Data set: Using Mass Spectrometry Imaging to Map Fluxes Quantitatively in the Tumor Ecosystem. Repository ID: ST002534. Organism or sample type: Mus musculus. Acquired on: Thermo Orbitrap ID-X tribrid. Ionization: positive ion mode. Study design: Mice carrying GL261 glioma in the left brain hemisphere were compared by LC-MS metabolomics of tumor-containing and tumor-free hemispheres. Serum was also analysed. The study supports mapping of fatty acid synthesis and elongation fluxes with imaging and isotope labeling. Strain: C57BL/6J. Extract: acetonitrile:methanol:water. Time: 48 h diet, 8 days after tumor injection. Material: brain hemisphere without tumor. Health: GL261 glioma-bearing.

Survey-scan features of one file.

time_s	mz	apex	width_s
77	133.063	1.3e4	21
77	537.259	1.0e4	26
77	726.540	6.8e3	15
79	124.057	4.6e4	9
79	124.052	2.4e4	21
79	96.044	2.3e4	15
79	153.066	1.2e4	22
79	403.232	6.6e3	30
79	123.062	5.8e3	15
79	859.529	4.5e3	19
81	119.060	2.4e4	21
83	145.134	1.4e4	22
83	90.091	1.3e4	21
83	719.578	5.0e3	23
84	763.604	3.7e4	23
84	93.040	2.6e4	11
84	860.546	8.0e3	11
84	719.541	5.8e3	28
84	269.107	5.4e3	11
84	84.621	5.1e3	21
84	84.622	2.8e3	13
86	116.037	8.0e3	34
86	887.563	6.3e3	17
86	106.048	6.2e3	11
86	877.563	6.0e3	13
88	107.060	6.8e3	17
88	781.593	6.7e3	26
90	122.095	3.9e4	11
90	106.053	1.7e4	26
90	90.021	8.0e3	43
90	228.196	5.2e3	26
90	840.553	4.9e3	11
90	361.366	3.4e3	11
92	138.091	2.6e4	11
92	80.045	9.8e3	30
92	117.032	6.3e3	26
94	146.980	2.1e4	11
94	133.063	1.2e4	13
94	121.086	1.2e4	13
94	91.054	1.0e4	9
94	401.763	8.8e3	17
94	532.384	8.6e3	34
94	703.547	7.7e3	21
94	734.614	4.6e3	21
94	283.175	4.4e3	15
96	305.303	1.7e4	25
96	130.086	1.7e4	19
96	83.060	1.2e4	13
96	206.154	8.7e3	15
96	93.034	5.8e3	34
96	113.060	5.5e3	15
96	361.274	3.4e3	19
96	154.123	3.2e3	15
96	348.326	3.1e3	13
98	100.076	2.6e4	13
98	212.092	2.1e4	15
98	116.143	1.5e4	26
98	838.563	1.3e4	13
98	360.362	1.1e4	30
98	800.661	1.1e4	32
98	731.577	9.3e3	30
98	82.048	9.1e3	24
98	162.058	8.9e3	19
98	74.096	8.4e3	13
98	550.386	8.0e3	23
98	125.071	8.0e3	17
98	103.131	5.7e3	15
98	841.578	5.7e3	11
98	81.289	5.4e3	32
98	424.363	4.7e3	17
98	173.079	3.4e3	9
98	610.184	3.0e3	11
100	136.112	3.3e4	11
100	91.054	1.7e4	9
100	150.091	1.1e4	9
100	93.045	1.1e4	26
100	103.075	9.9e3	28
100	199.180	9.6e3	39
100	92.032	7.6e3	24
100	826.676	6.5e3	15
100	156.057	6.5e3	9
100	332.185	5.5e3	13
100	818.637	4.6e3	9
100	323.277	4.6e3	21
100	571.286	4.2e3	11
100	198.149	4.0e3	13
100	214.253	3.8e3	15
100	813.610	3.7e3	15
101	121.966	1.4e4	15
101	118.086	1.2e4	25
101	158.154	1.1e4	19
101	90.091	1.1e4	22
101	828.692	9.0e3	28
101	536.165	8.6e3	32
101	174.128	6.9e3	21
101	290.269	6.7e3	19
101	192.138	6.7e3	13
101	134.081	4.1e3	15
103	496.326	4.0e4	13
103	108.081	2.1e4	11
103	424.342	1.2e4	21
103	145.134	1.1e4	19
103	421.342	8.8e3	20
103	94.065	7.5e3	13
103	429.376	7.2e3	9
103	510.355	7.0e3	15
103	145.985	6.5e3	17
103	801.664	4.9e3	15
103	180.102	3.4e3	13
105	665.583	4.5e4	17
105	464.314	3.1e4	15
105	81.044	2.9e4	22
105	212.092	2.7e4	15
105	466.329	1.9e4	20
105	691.599	1.1e4	22
105	400.244	6.6e3	39
105	120.081	6.6e3	11
105	109.076	4.8e3	30
105	816.646	4.1e3	19
105	371.327	3.9e3	8
107	544.340	6.6e4	15
107	91.054	6.1e4	7
107	138.091	5.3e4	17
107	280.263	4.4e4	11
107	398.327	4.3e4	13
107	100.076	3.9e4	11
107	146.980	3.6e4	19
107	494.325	3.2e4	11
107	130.159	3.1e4	32
107	227.175	2.8e4	11
107	438.298	2.5e4	11
107	520.340	2.1e4	11
107	133.063	1.6e4	20
107	574.317	1.3e4	8
107	651.567	1.3e4	24
107	453.343	1.2e4	13
107	301.285	9.4e3	8
107	530.324	8.2e3	15
107	188.070	8.0e3	32
107	601.335	6.5e3	26
109	239.139	6.3e4	9
109	298.274	5.7e4	11
109	370.295	5.1e4	9
109	430.348	4.1e4	7
109	223.060	3.1e4	9
109	332.134	2.9e4	7
109	149.023	2.3e4	11
109	416.337	1.7e4	7
109	468.308	1.5e4	9
109	393.329	1.5e4	7
109	343.296	1.4e4	7
109	124.052	1.3e4	9
109	118.065	1.2e4	26
109	166.086	1.1e4	15
109	151.061	9.4e3	18
109	125.071	8.6e3	15
109	222.149	8.4e3	34
109	111.055	7.8e3	30
109	123.964	7.6e3	22
109	75.010	7.3e3	26
109	95.060	6.6e3	22
109	124.076	5.8e3	22
109	139.075	3.7e3	13
111	173.477	6.6e4	7
111	105.045	6.5e4	87
111	96.044	6.2e4	7
111	636.166	5.7e4	7
111	206.139	5.5e4	7
111	229.155	5.4e4	5
111	150.055	5.1e4	5
111	215.139	4.4e4	5
111	93.045	4.2e4	7
111	203.139	3.0e4	9
111	323.306	2.7e4	7
111	86.096	2.5e4	7
111	170.118	2.5e4	7
111	202.180	2.4e4	42
111	86.060	2.2e4	7
111	153.064	2.1e4	5
111	118.086	2.1e4	5
111	152.071	2.0e4	17
111	325.321	1.6e4	7
111	132.102	1.3e4	17
111	154.049	1.3e4	5
111	451.401	1.2e4	11
111	583.255	1.0e4	7
111	110.060	9.9e3	19
111	242.284	9.6e3	35
111	90.055	9.1e3	17
111	126.055	9.1e3	11
111	138.066	7.8e3	7
111	158.154	7.8e3	9
111	113.071	7.7e3	9
111	127.087	7.4e3	11
111	108.068	7.3e3	39
111	72.081	7.0e3	36
111	110.071	6.5e3	17
111	113.060	6.5e3	18
111	160.097	5.7e3	15
111	172.097	5.6e3	13
